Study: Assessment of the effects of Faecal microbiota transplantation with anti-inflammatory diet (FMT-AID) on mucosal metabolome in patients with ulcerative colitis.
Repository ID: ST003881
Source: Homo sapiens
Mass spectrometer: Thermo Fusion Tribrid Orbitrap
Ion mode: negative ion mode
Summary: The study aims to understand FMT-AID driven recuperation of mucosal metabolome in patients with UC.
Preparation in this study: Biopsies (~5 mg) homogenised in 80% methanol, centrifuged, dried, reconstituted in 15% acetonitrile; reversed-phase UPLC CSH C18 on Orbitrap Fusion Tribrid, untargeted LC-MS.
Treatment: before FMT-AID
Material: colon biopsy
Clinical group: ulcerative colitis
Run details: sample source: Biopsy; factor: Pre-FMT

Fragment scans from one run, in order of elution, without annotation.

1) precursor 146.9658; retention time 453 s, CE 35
# ++++ (60-100%)
61.9880
# + (0-5%)
102.9318

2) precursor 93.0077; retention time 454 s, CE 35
# ++++ (60-100%)
50.4849,53.8241,62.4390,62.5598,69.3752,71.9831,80.0945,81.9428,85.6297

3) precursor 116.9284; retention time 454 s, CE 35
# ++++ (60-100%)
99.9255,116.9282
# ++ (5-25%)
73.0292

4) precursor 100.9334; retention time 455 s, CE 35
# ++++ (60-100%)
100.9333
# +++ (25-60%)
50.9161,57.0343,83.9305

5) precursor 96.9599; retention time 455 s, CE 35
# ++++ (60-100%)
96.9598
# +++ (25-60%)
78.9587,79.9570

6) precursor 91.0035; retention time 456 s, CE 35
# ++++ (60-100%)
51.4559,56.7513,70.9561

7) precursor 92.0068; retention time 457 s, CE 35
# ++++ (60-100%)
59.1421,59.2991,75.5495

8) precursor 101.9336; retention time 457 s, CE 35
# ++++ (60-100%)
50.1354,50.4197,51.6413,71.8100,73.0063,74.3784,78.6756,84.1882,85.7142,89.8046,94.2735,97.7599

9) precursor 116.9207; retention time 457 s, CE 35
# ++++ (60-100%)
99.9254
# ++ (5-25%)
73.0292

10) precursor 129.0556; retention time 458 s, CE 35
# ++++ (60-100%)
98.9388
# ++ (5-25%)
61.9880,82.8930,85.0293,97.9310,99.0383,104.9581,119.8798,127.1556

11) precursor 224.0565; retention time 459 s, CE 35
# ++++ (60-100%)
180.0663
# +++ (25-60%)
56.0440,61.9880,77.9526,109.9126,146.1178,152.0716

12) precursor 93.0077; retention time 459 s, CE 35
# ++++ (60-100%)
50.8957,57.9480,60.0654,81.0202

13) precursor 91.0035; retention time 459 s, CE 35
# ++++ (60-100%)
52.9391,59.0630,63.9421,64.0334,79.1017,82.0055

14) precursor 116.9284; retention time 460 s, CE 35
# ++++ (60-100%)
99.9255,116.9282
# ++ (5-25%)
73.0292

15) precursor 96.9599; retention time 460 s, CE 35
# ++++ (60-100%)
96.9597
# +++ (25-60%)
78.9587,79.9570

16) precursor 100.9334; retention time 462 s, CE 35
# ++++ (60-100%)
100.9333
# +++ (25-60%)
57.0342,57.0465,83.9306

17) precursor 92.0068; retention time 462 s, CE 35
# ++++ (60-100%)
55.4151,55.4963

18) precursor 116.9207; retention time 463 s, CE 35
# ++++ (60-100%)
99.9255
# ++ (5-25%)
73.0292

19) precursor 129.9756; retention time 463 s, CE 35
# ++++ (60-100%)
61.9880
# ++ (5-25%)
88.0401,100.9334

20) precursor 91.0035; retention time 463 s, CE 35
# ++++ (60-100%)
53.1767,56.7217,68.5899,72.2889,75.2193

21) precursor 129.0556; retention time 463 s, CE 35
# ++++ (60-100%)
98.9389
# ++ (5-25%)
61.9880,85.0293,93.9519,97.9312,129.0558

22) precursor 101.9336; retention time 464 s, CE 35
# ++++ (60-100%)
56.9473

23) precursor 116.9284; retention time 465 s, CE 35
# ++++ (60-100%)
99.9255,116.9282
# ++ (5-25%)
73.0292

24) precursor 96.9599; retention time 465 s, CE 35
# ++++ (60-100%)
96.9598
# +++ (25-60%)
78.9587,79.9570

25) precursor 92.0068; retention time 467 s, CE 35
# ++++ (60-100%)
50.3042,50.5267,53.5707,63.1076,64.5866,69.6810,81.8018,82.0587,83.9816,86.9956,88.6170

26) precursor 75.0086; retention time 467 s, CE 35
# ++++ (60-100%)
75.0084
# ++ (5-25%)
74.5061

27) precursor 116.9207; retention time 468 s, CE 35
# ++++ (60-100%)
99.9255
# ++ (5-25%)
73.0292

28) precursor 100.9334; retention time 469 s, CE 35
# ++++ (60-100%)
100.9332
# +++ (25-60%)
83.9307
# ++ (5-25%)
57.0343,59.0756,61.9742

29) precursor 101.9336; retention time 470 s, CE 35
# ++++ (60-100%)
51.2027,52.5794,57.8670,61.8589,64.7820,65.6856,66.5509,80.1126,86.6924

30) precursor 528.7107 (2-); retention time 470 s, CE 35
# ++++ (60-100%)
127.0509,128.0349,241.1189
# +++ (25-60%)
96.0089,130.0871,173.5421,181.0615,197.1292,241.0942
# ++ (5-25%)
174.9558,192.7714,195.0773,204.9487,258.1085,261.4287,536.7623,600.4485,684.1847

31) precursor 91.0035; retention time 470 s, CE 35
# ++++ (60-100%)
51.9101,56.3514,58.3879,58.5542,58.7320,67.2424,69.4935,70.1442,73.7489,82.7132

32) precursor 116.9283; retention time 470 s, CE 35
# ++++ (60-100%)
99.9255,116.9282
# ++ (5-25%)
73.0292

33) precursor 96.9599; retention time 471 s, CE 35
# ++++ (60-100%)
96.9598
# +++ (25-60%)
78.9587,79.9570

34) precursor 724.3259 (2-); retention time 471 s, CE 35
# ++++ (60-100%)
115.0509
# +++ (25-60%)
164.0714,181.0979
# ++ (5-25%)
73.0405,96.0087,97.0405,113.0717,127.0509,128.0351,145.0616,147.0448,173.5377,180.1023,224.1403,237.1355,240.1351,339.1669,403.1979

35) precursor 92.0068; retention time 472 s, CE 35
# ++++ (60-100%)
58.1632,58.9290,60.2674,63.3934,73.6066,75.8535,78.8381

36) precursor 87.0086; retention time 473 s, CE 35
# ++++ (60-100%)
87.0085
# +++ (25-60%)
62.1493

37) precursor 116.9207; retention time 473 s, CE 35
# ++++ (60-100%)
99.9255
# + (0-5%)
73.0292

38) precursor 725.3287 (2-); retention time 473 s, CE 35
# ++++ (60-100%)
115.0510
# +++ (25-60%)
173.5411
# ++ (5-25%)
67.8684,73.0404,96.0087,97.0405,101.2021,113.0717,127.0509,145.0615,164.0712,173.5334,181.0981,188.0615,222.1254,237.1360,808.5353,983.7915

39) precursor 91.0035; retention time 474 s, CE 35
# ++++ (60-100%)
51.9027,55.5770,58.2854,58.9731,65.6240,71.2472

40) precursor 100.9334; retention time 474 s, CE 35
# ++++ (60-100%)
100.9334
# +++ (25-60%)
83.9305,90.0433
# ++ (5-25%)
59.9046

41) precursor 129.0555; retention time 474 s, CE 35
# ++++ (60-100%)
98.9388
# ++ (5-25%)
61.9880,84.9847,85.0293,97.9310
# + (0-5%)
74.0679

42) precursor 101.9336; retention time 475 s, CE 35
# ++++ (60-100%)
57.0342,95.8541,99.9255

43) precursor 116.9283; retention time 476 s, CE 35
# ++++ (60-100%)
99.9255,116.9282
# ++ (5-25%)
73.0291

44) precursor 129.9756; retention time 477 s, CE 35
# ++++ (60-100%)
61.9880
# ++ (5-25%)
88.0402,100.9334

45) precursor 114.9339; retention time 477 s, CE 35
# ++++ (60-100%)
97.9310,114.9338
# ++ (5-25%)
53.2789,55.6901,57.4540,60.2904,61.9970,66.6322,71.8633,77.3780,108.1947

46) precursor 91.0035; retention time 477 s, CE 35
# ++++ (60-100%)
53.5852,55.9549

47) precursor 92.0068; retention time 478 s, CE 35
# ++++ (60-100%)
53.1610,64.9966,67.0966,80.6188

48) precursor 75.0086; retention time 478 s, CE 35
# ++++ (60-100%)
75.0085
# ++ (5-25%)
62.5086,62.5262

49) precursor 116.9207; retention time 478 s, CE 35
# ++++ (60-100%)
99.9255
# ++ (5-25%)
73.0292

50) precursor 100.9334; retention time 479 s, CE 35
# ++++ (60-100%)
100.9331
# +++ (25-60%)
83.9306
# ++ (5-25%)
51.8330,54.2619,70.4857

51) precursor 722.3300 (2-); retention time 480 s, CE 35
# ++++ (60-100%)
241.1191
# +++ (25-60%)
197.1293
# ++ (5-25%)
96.0088,103.0509,128.0351,130.0873,152.0719,166.0871,173.5339,173.5430,180.1030,207.0412,222.1241,240.1355,242.1229,321.1094,394.2102,437.2044

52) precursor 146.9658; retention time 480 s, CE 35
# ++++ (60-100%)
61.9881

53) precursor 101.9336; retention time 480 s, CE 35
# ++++ (60-100%)
51.7453,51.8165,52.3285,57.2320,60.1256,68.6835,76.6505,95.8415

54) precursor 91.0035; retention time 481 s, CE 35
# ++++ (60-100%)
51.4791,53.0908,58.7682,77.0946,77.6292

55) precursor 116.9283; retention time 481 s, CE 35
# ++++ (60-100%)
99.9255,116.9282
# ++ (5-25%)
73.0292

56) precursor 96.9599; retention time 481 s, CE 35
# ++++ (60-100%)
96.9598
# +++ (25-60%)
78.9588,79.9570

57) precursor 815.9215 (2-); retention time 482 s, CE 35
# ++++ (60-100%)
128.0350
# +++ (25-60%)
145.0979,256.1300
# ++ (5-25%)
113.0718,114.0559,127.0509,173.5359,173.5456,212.1402
# + (0-5%)
124.0403,167.0458

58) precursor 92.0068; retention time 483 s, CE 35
# ++++ (60-100%)
60.5304,65.7731,70.7484,74.8276,82.0557,88.8800,89.6109

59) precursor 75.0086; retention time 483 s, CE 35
# ++++ (60-100%)
75.0085
# ++ (5-25%)
52.4352,52.5580,59.8537

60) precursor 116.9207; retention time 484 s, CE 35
# ++++ (60-100%)
99.9255
# ++ (5-25%)
73.0291
